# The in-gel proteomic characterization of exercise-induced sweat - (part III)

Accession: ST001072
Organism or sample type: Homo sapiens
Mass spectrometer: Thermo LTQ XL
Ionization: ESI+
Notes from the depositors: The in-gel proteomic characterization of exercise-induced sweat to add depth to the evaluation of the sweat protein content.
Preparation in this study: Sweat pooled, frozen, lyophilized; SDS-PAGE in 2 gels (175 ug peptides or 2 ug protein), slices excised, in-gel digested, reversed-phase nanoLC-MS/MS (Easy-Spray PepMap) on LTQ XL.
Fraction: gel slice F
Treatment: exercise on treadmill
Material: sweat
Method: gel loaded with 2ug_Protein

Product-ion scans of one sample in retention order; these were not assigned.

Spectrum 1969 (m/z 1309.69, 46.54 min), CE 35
m/z	rel_int [%]
710.48	100
1292.79	51
1291.78	50
1139.78	14
1274.74	10
1121.79	7
1273.72	6
1279.80	5
1271.76	5
565.42	5
1275.79	4
1261.80	4
825.69	4
1196.64	3
970.50	3
536.37	3

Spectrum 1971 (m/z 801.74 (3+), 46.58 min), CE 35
m/z	rel_int [%]
1115.29	100
968.24	36
1041.77	19
469.32	16
904.14	15
724.06	13
1106.37	13
939.54	13
548.00	12
597.43	9
959.29	6
789.99	6
632.90	5
1196.67	5
732.87	4
604.30	4
322.24	4
1178.70	4
580.32	4
676.51	3

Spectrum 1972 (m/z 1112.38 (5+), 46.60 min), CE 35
m/z	rel_int [%]
1225.27	100
1196.76	48
959.28	45
1201.99	41
1053.50	40
1171.93	38
1253.63	34
1437.74	31
1344.18	28
1282.28	24
1220.97	22
1281.64	22
932.51	21
1171.20	20
1335.18	20
1343.42	20
951.57	20
1258.43	19
1045.67	19
1201.18	18
953.45	16
1143.40	16

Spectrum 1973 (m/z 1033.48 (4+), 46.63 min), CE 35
m/z	rel_int [%]
1201.86	100
993.20	96
1202.49	67
901.86	63
952.69	43
1134.25	16
1323.88	11
1161.93	8
1195.99	7
988.78	6
851.16	5
897.06	5
1174.03	5
892.98	5
942.41	4
995.37	4
948.30	4
846.52	3
1134.93	3

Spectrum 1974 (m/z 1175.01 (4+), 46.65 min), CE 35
m/z	rel_int [%]
1201.91	100
1134.55	78
1094.16	51
1033.52	40
1074.08	36
993.08	29
952.52	16
1256.08	8
1269.62	7
1323.74	6
901.84	6
1196.00	5
1377.92	5
1089.46	4
1431.62	3

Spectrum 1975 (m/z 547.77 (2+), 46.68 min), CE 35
m/z	rel_int [%]
498.30	100
533.88	48
440.71	19
489.17	18
498.97	12
512.35	10
580.36	10
538.75	10
474.25	9
529.17	9
530.11	8
977.55	8
475.28	8
995.54	8
748.45	7
515.32	7
444.27	6
524.93	6
880.51	6
652.34	5
237.12	5
751.66	4

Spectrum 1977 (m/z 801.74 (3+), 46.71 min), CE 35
m/z	rel_int [%]
1115.32	100
968.21	41
1041.75	21
469.36	18
939.53	18
723.99	17
1106.41	17
903.95	14
547.77	12
597.40	11
959.30	8
1196.72	7
604.27	7
732.84	6
904.62	6
790.13	6
580.33	5
676.55	4
895.30	4
322.22	4
632.81	4
1139.68	4

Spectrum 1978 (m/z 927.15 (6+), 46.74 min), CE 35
m/z	rel_int [%]
903.99	100
1201.25	91
1157.65	59
1138.51	51
957.45	44
1144.37	41
1110.39	40
968.41	39
1129.70	38
900.28	38
780.10	33
758.46	33
1196.76	32
972.81	31
858.55	29
1008.54	24
1179.44	24
762.23	24
882.39	24
1182.25	22
963.94	21
1062.18	21

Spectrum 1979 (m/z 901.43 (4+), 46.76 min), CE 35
m/z	rel_int [%]
851.10	100
846.81	51
1134.38	33
1135.30	24
1206.67	23
1128.73	21
872.02	19
473.39	17
1173.84	17
992.54	16
842.32	15
725.61	13
1021.22	12
870.25	12
1207.88	11
1089.91	10
831.72	10
853.62	10
782.06	9
863.54	9
1044.46	8
709.49	8

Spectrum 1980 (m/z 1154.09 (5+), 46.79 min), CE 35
m/z	rel_int [%]
1278.69	100
1205.88	38
1370.05	38
1297.16	21
1238.05	19
1242.09	14
1256.15	12
1125.16	10
1558.72	9
1206.87	7
1165.62	7
1553.45	7
1201.68	6
657.19	6
1361.33	6
1431.47	6
1128.96	5
1136.58	5
1096.28	5
1220.03	5
942.27	5
1303.63	5

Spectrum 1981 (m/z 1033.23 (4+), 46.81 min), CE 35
m/z	rel_int [%]
1202.35	100
993.23	63
901.90	40
952.64	25
1201.64	15
1134.50	8
1269.65	5
1196.57	4
988.75	4
1195.87	4
1129.02	4
1162.35	3

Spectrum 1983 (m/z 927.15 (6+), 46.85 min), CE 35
m/z	rel_int [%]
1201.28	100
903.75	98
968.38	62
780.11	55
1144.39	53
900.34	52
972.95	50
1138.16	49
758.54	49
1110.43	44
1129.64	43
1179.49	40
858.59	39
904.51	38
911.16	37
1196.78	36
1182.04	34
853.97	32
1157.74	31
1033.98	30
882.19	29
1008.61	29

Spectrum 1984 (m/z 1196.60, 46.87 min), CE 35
m/z	rel_int [%]
710.49	100
1178.70	52
1179.65	50
1178.01	8
1160.91	8
1161.72	8
922.55	5
452.31	4
1148.92	4
1131.73	4
1052.54	4
693.48	4
676.45	4
825.53	3
469.36	3
580.42	3
597.47	3

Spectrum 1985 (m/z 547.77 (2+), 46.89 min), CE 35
m/z	rel_int [%]
498.35	100
533.80	47
440.98	23
489.35	23
530.16	12
528.93	11
538.99	11
475.28	9
580.50	9
995.53	8
534.49	8
748.51	7
524.98	7
512.23	6
487.75	5
515.37	5
448.29	5
751.46	4
444.21	4
502.98	4
474.27	4
880.35	4

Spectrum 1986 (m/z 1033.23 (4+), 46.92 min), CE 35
m/z	rel_int [%]
1202.09	100
901.88	37
993.49	34
952.70	31
992.87	29
1202.78	11
1134.80	8
1196.23	7
1134.04	5
888.48	4
1269.65	4
897.47	4
1201.42	3
1323.61	3

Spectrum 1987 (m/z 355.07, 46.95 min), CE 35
m/z	rel_int [%]
266.98	100
284.92	13
336.89	4
339.07	3

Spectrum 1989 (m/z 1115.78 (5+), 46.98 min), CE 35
m/z	rel_int [%]
1103.53	100
1099.57	41
1100.24	30
1056.53	27
1229.37	26
1285.98	23
1257.73	21
1343.76	19
1175.41	18
964.90	17
964.22	17
1228.57	17
1256.86	17
1344.40	17
1213.17	16
1202.87	16
1224.64	15
1209.52	14
1445.51	14
1098.63	14
1269.95	14
1200.23	13

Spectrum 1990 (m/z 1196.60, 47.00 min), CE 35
m/z	rel_int [%]
710.51	100
1179.72	60
1178.64	53
922.57	6
1160.70	6
709.89	6
1161.64	5
1166.67	4
693.43	4
452.36	4
1148.57	4
1121.75	4
825.67	4
1052.64	4
597.40	4
857.69	3
1131.88	3
1154.61	3

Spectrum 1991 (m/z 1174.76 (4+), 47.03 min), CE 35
m/z	rel_int [%]
1134.67	100
1202.28	94
1094.24	51
1033.70	45
993.15	42
1074.21	25
952.64	18
1159.35	7
902.06	6
1256.19	6
1196.19	6
1269.79	5
1323.76	5
1201.43	5
770.12	5
1270.41	4
1114.87	3

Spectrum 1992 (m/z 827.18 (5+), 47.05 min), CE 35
m/z	rel_int [%]
901.80	100
711.49	23
712.49	7
794.67	6
809.48	6
952.45	6
992.92	5
808.24	4
808.85	4
901.18	3

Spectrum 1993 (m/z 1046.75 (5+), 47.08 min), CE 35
m/z	rel_int [%]
1028.59	100
1208.17	82
1164.81	53
1212.50	42
993.14	41
1029.82	40
1203.49	32
1199.46	30
1306.09	28
1002.77	28
1004.03	27
1209.01	25
1136.35	23
1213.23	21
1169.25	20
1031.05	20
1010.43	20
975.82	18
1205.25	15
1204.17	15
731.72	15
1002.09	14

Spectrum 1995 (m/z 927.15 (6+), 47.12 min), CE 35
m/z	rel_int [%]
1201.38	100
968.55	81
903.89	79
858.74	73
1157.83	61
1129.69	61
1144.40	60
1138.67	58
780.03	57
1197.03	57
758.53	56
973.02	51
900.49	49
1110.70	42
882.38	41
911.20	40
957.61	39
854.06	38
1179.54	37
996.91	37
1296.86	34
896.82	31

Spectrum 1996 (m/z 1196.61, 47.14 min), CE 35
m/z	rel_int [%]
710.48	100
1178.72	65
1179.76	54
1161.62	7
1160.75	7
825.62	5
1166.59	5
693.44	5
1131.80	5
1052.72	4
922.38	4
452.33	4
1121.66	4
469.26	3
1004.58	3
1154.69	3

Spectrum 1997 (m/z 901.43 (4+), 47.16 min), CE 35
m/z	rel_int [%]
851.15	100
846.92	63
1135.03	28
871.96	26
1134.25	24
1206.61	17
473.35	16
725.69	16
992.53	12
1021.38	12
1044.71	12
842.31	10
1207.60	10
977.82	10
1033.60	9
1128.45	9
1135.99	9
863.43	9
1093.62	8
782.33	8
1173.74	8
472.24	8

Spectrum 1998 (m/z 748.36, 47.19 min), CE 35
m/z	rel_int [%]
580.54	100
631.27	90
720.41	79
730.40	60
649.36	53
603.38	45
702.37	34
534.29	32
685.83	23
552.32	16
562.42	15
579.92	15
481.39	12
619.56	8
463.36	8
405.24	8
532.25	7
504.22	7
712.46	7
606.30	6
729.67	6
613.36	6

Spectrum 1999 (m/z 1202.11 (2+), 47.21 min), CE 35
m/z	rel_int [%]
1824.04	100
1825.12	79
710.41	32
1380.81	29
580.34	27
1184.84	26
1923.11	25
1134.33	25
1129.47	21
1309.80	21
1924.17	19
1179.60	18
1183.98	17
1807.04	16
1122.70	15
1165.69	15
1693.88	15
1135.09	14
1161.87	14
1128.65	13
1094.54	13
1023.62	12

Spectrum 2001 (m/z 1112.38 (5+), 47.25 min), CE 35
m/z	rel_int [%]
1225.07	100
1053.39	46
1282.05	45
1201.67	40
1196.17	39
1220.78	38
1171.57	36
958.88	34
1437.65	31
1253.14	28
951.39	26
1343.95	25
1202.56	22
1343.29	22
1045.77	21
836.85	21
959.62	19
1143.36	19
953.30	19
1438.36	19
1196.90	18
932.60	18

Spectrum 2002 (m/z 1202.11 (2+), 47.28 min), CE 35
m/z	rel_int [%]
1823.98	100
1825.02	91
710.56	36
1184.86	35
580.39	35
1183.93	35
1923.09	21
1128.76	20
1380.92	20
1134.35	18
1807.06	16
1694.02	16
1924.19	16
1174.04	15
1129.64	15
1165.89	14
1052.56	13
1094.70	13
1139.64	13
1431.86	13
939.60	13
1135.17	13

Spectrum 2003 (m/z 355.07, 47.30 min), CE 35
m/z	rel_int [%]
266.99	100
285.05	13
339.18	4
337.12	4

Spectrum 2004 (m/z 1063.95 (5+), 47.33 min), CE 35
m/z	rel_int [%]
1201.21	100
1033.90	76
1179.45	56
1027.06	36
1157.77	32
1036.58	29
1045.57	24
1037.64	23
947.31	21
1259.52	20
1042.89	20
1046.61	18
1264.20	18
999.67	17
1153.91	16
1125.15	14
1183.40	14
710.28	14
951.87	13
1205.94	13
1470.34	12
1032.20	12

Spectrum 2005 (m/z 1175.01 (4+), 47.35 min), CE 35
m/z	rel_int [%]
1201.98	100
1134.58	95
1074.06	65
1094.07	56
1033.56	49
993.09	38
952.52	21
1377.52	9
1256.08	8
1269.63	7
1157.69	6
1538.71	6
1159.74	5
1159.09	5
901.79	5
1089.62	5
1130.25	4
897.35	4
1203.37	4
932.34	4
1152.71	4
1125.35	4

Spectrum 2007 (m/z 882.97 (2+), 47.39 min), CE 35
m/z	rel_int [%]
1087.64	100
678.34	34
771.01	10
579.21	9
854.19	8
1138.67	7
1186.94	7
849.94	3

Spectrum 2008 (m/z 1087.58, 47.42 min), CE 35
m/z	rel_int [%]
728.52	100
840.39	19
727.57	17
481.30	12
1069.58	11
941.45	8
710.43	7
368.26	6
843.51	5
560.29	4
1070.64	4
582.32	4
564.45	3
599.38	3
923.50	3
489.40	3

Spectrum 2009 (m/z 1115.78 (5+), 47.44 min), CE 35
m/z	rel_int [%]
1103.37	100
1099.55	74
1229.28	39
1257.50	34
1343.59	34
1202.71	29
1074.82	27
1056.49	25
1100.28	23
1200.57	22
964.41	20
1213.03	20
1209.47	18
1285.84	18
1175.87	17
959.07	16
1445.56	16
1335.04	16
1228.63	15
1446.47	15
1043.59	14
1201.65	14

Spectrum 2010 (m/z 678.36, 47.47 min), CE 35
m/z	rel_int [%]
579.21	100
355.20	19
650.28	13
561.26	12
454.31	12
393.19	8
426.36	6
550.88	6
551.50	5
628.03	4

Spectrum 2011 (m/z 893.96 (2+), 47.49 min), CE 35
m/z	rel_int [%]
1059.60	100
1109.62	73
728.47	65
1060.73	32
1110.72	25
1087.67	20
782.07	14
579.25	13
1208.71	13
700.60	12
750.56	10
729.61	9
1088.79	9
355.31	8
672.42	8
1426.86	7
393.11	7
872.18	7
678.51	6
981.60	6
771.20	5
697.77	5

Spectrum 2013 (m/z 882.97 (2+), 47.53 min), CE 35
m/z	rel_int [%]
1087.66	100
678.26	52
579.15	14
771.00	11
1186.69	9
1088.75	5
1138.94	4
854.42	4

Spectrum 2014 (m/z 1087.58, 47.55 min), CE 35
m/z	rel_int [%]
728.45	100
840.45	18
1069.48	14
727.38	14
481.43	13
941.55	10
368.32	5
1070.64	5
710.47	4
843.49	3
599.38	3
582.42	3
923.53	3
823.50	3

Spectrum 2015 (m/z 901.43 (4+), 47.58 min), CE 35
m/z	rel_int [%]
851.20	100
846.96	51
1134.59	34
1128.66	20
1135.48	18
871.36	18
1206.67	17
1075.61	16
872.13	16
725.71	15
842.29	13
473.32	13
1174.41	11
863.51	11
1207.68	10
572.47	10
1090.42	10
992.50	10
870.23	9
1044.53	9
977.62	9
831.88	9

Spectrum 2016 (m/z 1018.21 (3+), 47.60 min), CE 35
m/z	rel_int [%]
985.77	100
942.75	62
716.41	48
829.63	45
1169.73	33
1126.86	33
1233.30	31
1160.39	31
1289.81	31
1047.70	25
1404.27	24
1000.83	22
1056.00	21
986.88	20
1112.70	19
999.12	18
1404.91	18
960.26	18
1381.74	17
1169.05	17
475.31	16
588.48	16

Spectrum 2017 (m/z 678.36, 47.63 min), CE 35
m/z	rel_int [%]
579.20	100
355.26	22
561.21	18
551.22	15
660.17	12
454.32	12
650.18	11
628.00	8
634.24	6
632.57	5
392.92	5
426.29	4
659.26	4
619.24	4
669.56	4
560.44	3
562.20	3
367.22	3

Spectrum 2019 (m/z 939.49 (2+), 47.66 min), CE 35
m/z	rel_int [%]
710.48	100
922.61	34
921.90	9
1391.46	7
902.68	4
917.26	4
902.04	3

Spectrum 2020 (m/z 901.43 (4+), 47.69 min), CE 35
m/z	rel_int [%]
851.16	100
846.94	61
1134.38	31
725.63	18
1135.17	16
473.33	16
1075.73	15
1206.67	15
1173.99	12
871.67	12
1135.88	12
1044.80	12
1116.64	11
1021.71	11
842.41	10
872.28	10
1207.59	10
1090.23	10
992.52	9
972.26	9
1033.97	9
572.46	8

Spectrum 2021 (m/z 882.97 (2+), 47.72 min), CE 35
m/z	rel_int [%]
1087.65	100
678.22	54
770.96	14
1186.68	13
579.09	11
1088.66	10
1138.98	9
854.46	6
864.89	4
1133.34	3
1139.66	3

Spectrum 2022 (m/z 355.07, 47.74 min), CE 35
m/z	rel_int [%]
267.02	100
285.10	11
337.00	4
339.25	3
284.46	3

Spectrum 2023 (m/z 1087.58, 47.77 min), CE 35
m/z	rel_int [%]
728.52	100
840.55	22
727.46	18
481.39	12
1069.45	11
941.57	10
710.32	8
843.65	4
368.17	4
560.47	4
1029.90	3
1070.72	3
453.33	3
582.29	3
959.59	3

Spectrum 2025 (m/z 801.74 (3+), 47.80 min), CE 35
m/z	rel_int [%]
1115.31	100
968.21	38
904.13	22
469.29	18
724.07	17
939.51	15
547.92	13
1041.51	13
597.41	11
1106.77	9
1042.20	8
959.27	7
790.32	7
604.38	7
1106.10	6
732.97	6
1196.67	6
580.30	5
895.64	5
632.93	5
322.28	4
710.47	4

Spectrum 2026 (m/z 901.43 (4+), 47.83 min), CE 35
m/z	rel_int [%]
851.12	100
846.74	52
1134.41	36
871.90	26
1135.36	22
1206.66	19
725.62	19
1128.76	17
473.39	14
992.65	13
1075.50	13
1173.92	13
782.08	13
842.13	12
1021.69	11
853.49	9
977.34	9
1033.62	8
1207.67	8
831.40	8
1020.93	8
1011.58	7

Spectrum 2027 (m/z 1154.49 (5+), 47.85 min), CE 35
m/z	rel_int [%]
1278.60	100
1369.80	50
1205.79	27
1238.35	27
901.64	24
1095.80	22
1136.62	22
1242.16	17
1114.64	16
1329.48	15
1607.87	13
942.22	13
1033.23	11
1540.06	9
1279.51	9
781.87	9
1109.77	9
1137.49	8
1133.40	7
1201.65	7
1607.06	7
1431.74	6

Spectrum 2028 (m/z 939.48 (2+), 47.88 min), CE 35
m/z	rel_int [%]
710.47	100
922.49	33
711.52	26
921.69	13
1391.37	11
923.51	11
487.30	8
1189.24	4
671.45	4
1090.77	4
788.32	4
693.54	3
902.65	3
976.52	3
875.87	3
818.65	3

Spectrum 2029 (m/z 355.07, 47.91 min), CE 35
m/z	rel_int [%]
266.96	100
285.08	9
339.13	4
337.13	4
284.41	3

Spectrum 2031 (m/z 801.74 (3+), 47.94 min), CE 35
m/z	rel_int [%]
1115.04	100
968.21	57
1115.68	42
1041.77	31
469.34	27
904.28	26
724.10	24
939.62	22
1106.38	19
547.78	16
597.42	16
790.05	10
1196.73	9
604.36	9
732.94	9
959.20	8
633.13	8
322.27	7
580.34	7
710.41	5
895.59	5
1178.70	5

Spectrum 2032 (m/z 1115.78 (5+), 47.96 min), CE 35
m/z	rel_int [%]
1103.47	100
1100.19	47
1099.46	46
1224.69	33
1200.35	32
1202.90	32
1229.27	28
1056.36	23
1212.74	22
1074.55	21
1343.94	20
942.95	19
1286.15	19
1096.47	19
1446.45	18
1257.41	18
959.27	18
1256.76	17
1334.62	16
1209.02	16
1177.49	15
1098.65	15

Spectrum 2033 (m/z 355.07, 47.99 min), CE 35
m/z	rel_int [%]
266.97	100
284.82	15
336.94	5
339.12	4

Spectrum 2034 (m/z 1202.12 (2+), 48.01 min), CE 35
m/z	rel_int [%]
1824.03	100
1480.56	80
1165.80	72
1825.08	53
1134.43	46
1431.85	42
1184.12	40
1128.67	36
1426.50	33
1161.60	31
1378.22	29
1184.87	29
1250.72	26
1377.60	23
1135.12	23
710.47	22
1034.00	22
1129.62	21
580.35	21
1380.80	21
1427.37	18
1481.40	17

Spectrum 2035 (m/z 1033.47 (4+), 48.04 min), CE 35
m/z	rel_int [%]
1202.36	100
993.16	86
901.88	65
1201.75	65
952.64	36
1134.35	13
1269.78	7
846.65	6
1128.41	5
1323.76	5
1255.71	5
1256.59	5
1196.68	5
1195.93	5
1162.06	4
1129.15	4
1203.20	4
994.26	4
1377.10	3
1135.14	3
888.20	3

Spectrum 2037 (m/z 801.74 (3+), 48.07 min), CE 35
m/z	rel_int [%]
1115.25	100
968.18	33
1041.77	20
469.32	17
724.10	17
939.58	16
1106.40	15
903.89	14
547.86	13
597.34	10
604.44	7
895.28	7
959.19	6
733.08	6
790.11	6
1196.77	5
580.28	5
322.23	5
825.53	4
633.01	4
904.71	4
1178.86	4

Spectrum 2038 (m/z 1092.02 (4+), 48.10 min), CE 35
m/z	rel_int [%]
1167.40	100
1216.56	52
1240.99	12
1296.60	11
1215.93	9
1364.15	9
1259.12	8
1302.04	7
1162.53	6
1259.72	6
1163.47	6
1253.44	5
1299.03	5
1298.26	5
867.41	4
1161.34	4
1295.69	4

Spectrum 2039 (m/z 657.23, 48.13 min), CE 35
m/z	rel_int [%]
365.99	100
204.00	32
638.72	16
274.14	11
292.11	10
639.37	8
647.51	4
648.79	3
562.85	3

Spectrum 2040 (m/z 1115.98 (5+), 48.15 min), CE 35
m/z	rel_int [%]
1103.39	100
1229.06	37
1100.20	35
1099.52	34
1175.62	32
1203.04	29
1056.31	29
1200.18	26
964.28	25
959.36	23
1201.50	23
1343.48	22
1213.01	21
1257.44	21
1074.81	20
1285.65	17
1446.72	17
1225.15	16
1098.72	15
1445.60	15
1202.31	15
1043.38	15

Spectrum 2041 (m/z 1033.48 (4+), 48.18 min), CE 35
m/z	rel_int [%]
1201.90	100
901.97	69
1202.52	59
993.05	53
952.65	46
1134.52	16
993.77	16
1196.34	15
1324.10	11
988.76	7
1015.51	7
1270.09	6
871.76	5
948.19	5
851.18	4
1173.91	4
1129.38	4
897.35	4
1195.69	4
1247.99	4
1128.42	4
1256.25	4

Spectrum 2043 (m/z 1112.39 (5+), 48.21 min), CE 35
m/z	rel_int [%]
1225.18	100
1281.89	60
959.01	58
1253.39	56
1201.85	55
1171.54	47
1437.67	43
1053.49	39
1196.68	38
1438.52	36
1343.97	34
1196.00	28
1220.97	28
1052.81	28
932.60	27
1332.68	25
951.83	25
1045.81	24
1334.84	24
1251.42	22
1201.19	20
1090.48	20

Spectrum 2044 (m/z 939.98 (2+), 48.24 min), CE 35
m/z	rel_int [%]
710.47	100
922.64	29
711.53	28
902.89	28
921.89	17
923.55	13
1391.39	12
1189.42	7
487.37	6
1091.54	5
1073.56	5
716.83	5
671.44	4
588.22	4
452.29	4
788.13	4
1203.54	4
693.57	4
